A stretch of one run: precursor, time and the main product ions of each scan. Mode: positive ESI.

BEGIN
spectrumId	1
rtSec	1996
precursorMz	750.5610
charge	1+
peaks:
(732.5988, 999)
(731.6636, 600)
(733.5891, 330)
(690.5411, 241)
(689.5754, 187)
(715.6368, 159)
(714.6008, 133)
(663.4322, 118)
(661.6432, 84)
(713.5773, 79)
(691.5904, 71)
(662.5591, 71)
(650.3564, 71)
(704.5760, 68)
END

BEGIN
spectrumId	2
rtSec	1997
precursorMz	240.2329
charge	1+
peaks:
(222.1458, 999)
(180.1988, 507)
(223.1819, 505)
(194.1464, 333)
(155.1786, 263)
(152.0890, 260)
(154.1635, 247)
(150.1924, 224)
(168.1708, 216)
(136.1455, 196)
(183.0925, 171)
(141.1036, 148)
(166.1249, 135)
(198.1208, 123)
END

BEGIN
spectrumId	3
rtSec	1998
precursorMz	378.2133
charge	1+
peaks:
(360.2558, 999)
(361.2562, 173)
(318.2280, 149)
(320.1845, 103)
(342.2808, 96)
(332.3698, 87)
(336.2031, 74)
(304.2731, 62)
(343.2466, 51)
(113.1502, 47)
(359.2831, 46)
(115.0278, 45)
(253.1941, 45)
(290.1161, 43)
END

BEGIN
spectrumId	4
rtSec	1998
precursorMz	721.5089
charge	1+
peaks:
(703.5380, 999)
(661.4968, 682)
(702.5590, 679)
(704.4880, 200)
(685.6872, 189)
(665.3915, 140)
(660.6545, 139)
(684.8633, 120)
(633.5284, 105)
(659.6148, 105)
(605.4974, 91)
(647.5755, 85)
(591.3066, 80)
(686.7199, 78)
END

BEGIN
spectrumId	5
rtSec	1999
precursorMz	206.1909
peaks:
(188.1359, 999)
(150.1317, 439)
(124.0842, 294)
(170.1681, 269)
(163.0459, 206)
(135.1390, 196)
(176.1656, 104)
(136.1629, 86)
(179.1990, 80)
(148.1036, 79)
(160.1469, 48)
END

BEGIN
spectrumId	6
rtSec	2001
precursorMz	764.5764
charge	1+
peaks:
(102.1280, 999)
(109.1019, 43)
(204.1447, 40)
END

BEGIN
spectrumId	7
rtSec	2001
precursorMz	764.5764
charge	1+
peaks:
(746.7390, 999)
(746.0135, 661)
(747.6249, 470)
(728.4002, 438)
(704.7267, 358)
(729.5032, 208)
(703.6401, 194)
(701.7698, 179)
(632.3790, 154)
(730.6365, 113)
(689.5440, 105)
(748.2651, 103)
(634.5125, 101)
(706.1534, 95)
END

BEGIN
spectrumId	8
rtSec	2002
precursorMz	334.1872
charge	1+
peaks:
(316.2386, 999)
(317.2434, 245)
(274.1368, 158)
(299.0674, 131)
(123.1185, 119)
(113.0444, 116)
(101.1316, 115)
(298.1254, 97)
(111.1183, 92)
(149.0948, 91)
(171.0629, 90)
(115.0191, 88)
(108.9901, 83)
(167.0510, 78)
END

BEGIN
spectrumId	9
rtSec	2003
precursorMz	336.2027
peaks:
(318.1239, 999)
(319.0611, 305)
(276.2032, 130)
(123.0750, 128)
(222.2402, 124)
(300.0796, 109)
(278.2882, 107)
(301.0786, 95)
(164.1833, 90)
(115.1245, 85)
(290.1931, 78)
(204.1541, 77)
(237.1602, 67)
(179.1453, 50)
END

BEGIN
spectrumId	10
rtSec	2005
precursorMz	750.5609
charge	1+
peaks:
(732.6067, 999)
(731.6838, 544)
(733.6667, 306)
(714.6686, 172)
(715.6135, 126)
(690.6263, 126)
(662.7891, 114)
(688.6129, 101)
(663.6008, 92)
(713.5838, 78)
(689.6824, 74)
(674.6261, 67)
(691.5567, 65)
(676.5322, 57)
END

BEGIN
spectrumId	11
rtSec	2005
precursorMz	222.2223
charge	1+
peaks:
(204.1489, 999)
(205.1704, 327)
(164.1711, 255)
(180.1920, 250)
(194.0826, 181)
(166.1932, 176)
(165.1340, 153)
(152.0739, 117)
(110.0522, 104)
(162.1367, 95)
(163.1363, 83)
(179.1416, 79)
(124.1245, 74)
(138.0848, 63)
END

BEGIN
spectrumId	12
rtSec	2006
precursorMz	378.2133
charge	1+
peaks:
(360.2820, 999)
(361.3210, 227)
(318.2419, 176)
(320.1434, 137)
(332.2721, 89)
(123.0832, 85)
(359.3815, 76)
(141.1027, 71)
(178.1094, 68)
(316.3293, 57)
(336.3781, 55)
(204.1431, 54)
(321.3762, 54)
(342.2486, 54)
END

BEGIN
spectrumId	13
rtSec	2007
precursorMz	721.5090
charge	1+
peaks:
(703.6195, 999)
(702.7125, 763)
(661.5146, 646)
(660.8912, 250)
(704.5401, 239)
(665.4420, 177)
(685.6700, 150)
(684.5852, 137)
(605.2933, 116)
(675.6328, 94)
(647.4982, 90)
(658.7583, 77)
(632.7304, 71)
(686.6263, 71)
END

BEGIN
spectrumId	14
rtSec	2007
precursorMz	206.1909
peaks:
(164.1948, 999)
(189.1552, 818)
(188.1210, 671)
(150.1720, 285)
(149.1898, 264)
(160.1155, 252)
(135.1491, 158)
(161.0922, 151)
(122.0276, 142)
(178.2122, 124)
(125.1609, 123)
(163.0854, 121)
(136.1327, 90)
END

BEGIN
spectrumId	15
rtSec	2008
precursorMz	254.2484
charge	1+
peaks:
(236.1982, 999)
(100.0714, 611)
(196.1493, 328)
(237.1844, 324)
(137.1210, 245)
(155.1393, 214)
(194.2491, 185)
(197.1410, 149)
(179.1673, 120)
(208.1462, 101)
(218.1738, 92)
(212.1763, 83)
(169.1339, 79)
(193.1607, 66)
END

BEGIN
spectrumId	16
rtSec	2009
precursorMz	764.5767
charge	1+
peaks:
(746.6945, 999)
(745.9501, 570)
(747.6613, 333)
(704.6385, 243)
(729.6871, 136)
(687.7479, 110)
(728.6911, 107)
(660.3407, 80)
(718.6978, 79)
(703.6593, 77)
(676.6497, 76)
(706.5956, 75)
(690.4306, 70)
(682.6766, 67)
END

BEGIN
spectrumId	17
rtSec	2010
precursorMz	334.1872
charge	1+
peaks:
(316.1479, 999)
(317.1413, 429)
(274.1300, 189)
(101.0983, 127)
(97.0871, 120)
(123.1503, 117)
(306.3307, 103)
(109.1435, 102)
(113.1149, 100)
(298.1547, 96)
(115.0940, 92)
(149.0236, 90)
(299.1479, 87)
(171.0860, 80)
END

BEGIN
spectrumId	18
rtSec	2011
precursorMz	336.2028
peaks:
(318.1623, 999)
(319.2131, 270)
(276.2671, 144)
(123.0703, 135)
(300.1648, 117)
(137.0412, 101)
(301.1506, 86)
(278.1198, 84)
(290.2605, 79)
(164.1303, 70)
(222.1819, 58)
(294.2234, 56)
(179.1237, 49)
(279.3069, 46)
END

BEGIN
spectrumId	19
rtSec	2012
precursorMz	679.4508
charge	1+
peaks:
(661.5210, 999)
(623.3508, 487)
(662.4757, 223)
(660.8173, 206)
(605.4208, 90)
(567.3672, 78)
(607.4328, 58)
END

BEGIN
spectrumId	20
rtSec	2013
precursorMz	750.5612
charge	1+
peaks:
(732.6740, 999)
(731.6696, 544)
(733.5822, 351)
(690.7045, 238)
(689.6082, 131)
(714.7572, 127)
(713.9712, 113)
(691.7662, 99)
(692.5328, 95)
(715.7478, 77)
(676.5779, 66)
(662.8499, 65)
(663.6514, 65)
(688.7054, 61)
END

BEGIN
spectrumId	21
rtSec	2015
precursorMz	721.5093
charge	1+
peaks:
(703.5740, 999)
(661.4492, 674)
(702.5679, 647)
(685.6228, 195)
(704.6238, 192)
(660.6927, 150)
(633.6218, 118)
(647.4664, 97)
(663.4814, 95)
(684.5730, 94)
(662.3475, 81)
(665.4252, 76)
(605.4496, 75)
(658.6804, 74)
END

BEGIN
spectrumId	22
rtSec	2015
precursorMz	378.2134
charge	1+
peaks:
(360.2578, 999)
(318.1784, 190)
(361.2787, 176)
(123.0748, 88)
(319.9284, 85)
(342.2690, 81)
(359.3025, 72)
(336.3452, 71)
(250.3137, 58)
(265.1896, 58)
(321.2593, 54)
(111.1000, 48)
(290.2367, 46)
(248.1608, 44)
END

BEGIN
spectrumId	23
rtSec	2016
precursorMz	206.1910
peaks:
(189.2126, 999)
(188.1481, 838)
(136.1785, 332)
(122.1002, 213)
(162.1285, 180)
(124.0025, 168)
(164.1257, 141)
(165.1314, 106)
(148.0038, 65)
(111.1437, 65)
(163.1936, 63)
(149.0667, 42)
END

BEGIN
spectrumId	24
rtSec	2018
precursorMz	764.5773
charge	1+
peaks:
(746.6414, 999)
(745.6901, 492)
(747.7375, 297)
(728.6760, 171)
(703.2725, 133)
(676.5687, 115)
(704.5143, 115)
(729.5333, 107)
(718.5809, 99)
(727.7156, 91)
(534.5020, 83)
(690.4068, 83)
(701.9247, 76)
(705.5126, 71)
END

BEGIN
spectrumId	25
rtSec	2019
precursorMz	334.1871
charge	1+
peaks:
(316.1970, 999)
(317.1129, 464)
(274.1682, 311)
(101.1020, 207)
(171.1455, 191)
(276.1481, 141)
(123.1229, 139)
(169.0334, 130)
(299.1572, 119)
(115.1047, 119)
(306.3240, 117)
(298.2072, 116)
(167.0644, 115)
(97.1342, 113)
END

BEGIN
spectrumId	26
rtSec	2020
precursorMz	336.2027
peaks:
(318.2195, 999)
(319.1518, 307)
(300.1977, 132)
(276.1757, 130)
(115.1017, 124)
(317.2281, 102)
(278.1938, 92)
(290.2217, 85)
(308.1514, 77)
(123.0753, 76)
(164.0995, 64)
(179.1013, 59)
(294.2314, 58)
(169.0452, 56)
END

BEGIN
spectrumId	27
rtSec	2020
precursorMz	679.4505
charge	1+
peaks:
(661.4988, 999)
(623.2979, 554)
(662.4249, 240)
(660.8463, 223)
(567.2620, 109)
(605.3499, 101)
(607.3762, 71)
END

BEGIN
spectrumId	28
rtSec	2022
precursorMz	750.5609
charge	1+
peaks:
(732.6276, 999)
(731.6666, 852)
(733.7292, 423)
(714.4814, 218)
(689.9730, 216)
(690.7372, 210)
(715.4886, 178)
(692.5909, 112)
(716.6608, 110)
(663.6174, 104)
(662.7170, 103)
(673.7023, 83)
(687.6279, 82)
(691.6425, 78)
END

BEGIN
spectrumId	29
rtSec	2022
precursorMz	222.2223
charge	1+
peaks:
(204.1155, 999)
(180.2133, 447)
(205.1858, 341)
(162.1596, 259)
(122.1352, 232)
(194.1587, 191)
(152.0978, 190)
(164.1476, 189)
(165.1859, 138)
(176.1439, 82)
(179.2063, 79)
(159.1690, 72)
(125.0285, 60)
(65.0244, 57)
END

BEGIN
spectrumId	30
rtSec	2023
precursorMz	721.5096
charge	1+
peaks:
(703.6389, 999)
(702.7053, 708)
(661.5020, 548)
(660.8870, 272)
(685.6779, 201)
(704.6621, 197)
(684.7373, 113)
(659.7014, 106)
(675.6733, 102)
(665.4472, 97)
(663.4867, 95)
(633.5929, 86)
(686.5965, 80)
(647.5479, 79)
END

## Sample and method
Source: Homo sapiens
Mass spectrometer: LTQ Orbitrap Velos
Treatment: SARS-CoV-2 infection (USA-WA1/2020)
Time: 24 h
Strain: HEK293T-ACE2
Material: cells
Data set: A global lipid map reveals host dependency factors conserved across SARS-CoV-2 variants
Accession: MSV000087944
